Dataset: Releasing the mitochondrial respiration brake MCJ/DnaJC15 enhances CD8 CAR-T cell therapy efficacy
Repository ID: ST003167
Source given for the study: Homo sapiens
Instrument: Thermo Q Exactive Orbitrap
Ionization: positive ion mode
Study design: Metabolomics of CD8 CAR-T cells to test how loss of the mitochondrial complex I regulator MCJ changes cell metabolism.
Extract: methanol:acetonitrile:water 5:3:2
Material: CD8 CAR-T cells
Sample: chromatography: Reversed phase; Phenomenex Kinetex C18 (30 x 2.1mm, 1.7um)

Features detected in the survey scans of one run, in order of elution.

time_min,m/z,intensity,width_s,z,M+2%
0.28,86.060,1.6e5,4,-,-
0.28,173.078,1.5e5,1,-,-
0.28,149.940,1.4e5,18,-,-
0.28,146.081,1.2e5,26,-,-
0.28,166.073,8.4e4,2,-,-
0.28,159.113,8.2e4,19,-,-
0.28,195.088,6.5e4,21,-,-
0.28,262.165,3.6e4,2,-,-
0.28,186.034,2.4e4,2,-,-
0.28,130.086,1.5e5,3,-,-
0.28,144.066,6.9e4,7,-,-
0.28,177.055,5.7e4,20,-,-
0.28,179.991,5.2e4,14,-,-
0.28,112.076,4.0e4,19,-,-
0.28,178.123,3.4e4,17,-,-
0.29,272.113,9.1e4,4,-,-
0.29,122.096,8.6e4,2,-,-
0.29,172.097,5.3e4,3,-,-
0.29,190.107,5.0e4,2,-,-
0.29,277.967,3.3e4,9,-,-
0.29,294.905,2.8e4,6,-,-
0.29,225.149,2.5e4,14,-,-
0.29,162.076,2.3e4,2,-,-
0.30,272.930,6.6e4,8,-,-
0.30,107.060,6.1e4,6,-,-
0.30,104.071,5.2e4,18,-,-
0.30,223.963,4.6e4,17,-,-
0.30,154.086,4.0e4,15,-,-
0.30,151.028,3.7e4,19,-,-
0.30,138.091,3.2e4,18,-,-
0.30,127.112,2.8e4,15,-,-
0.30,316.961,9.8e4,12,-,-
0.30,146.060,7.1e4,3,-,-
0.30,297.082,6.8e4,22,-,-
0.30,199.169,6.3e4,21,-,-
0.30,162.091,4.0e4,4,-,-
0.30,281.165,3.4e4,20,-,-
0.30,249.012,3.1e4,13,-,-
0.30,208.133,3.0e4,4,-,-
0.30,147.055,2.9e4,13,-,-
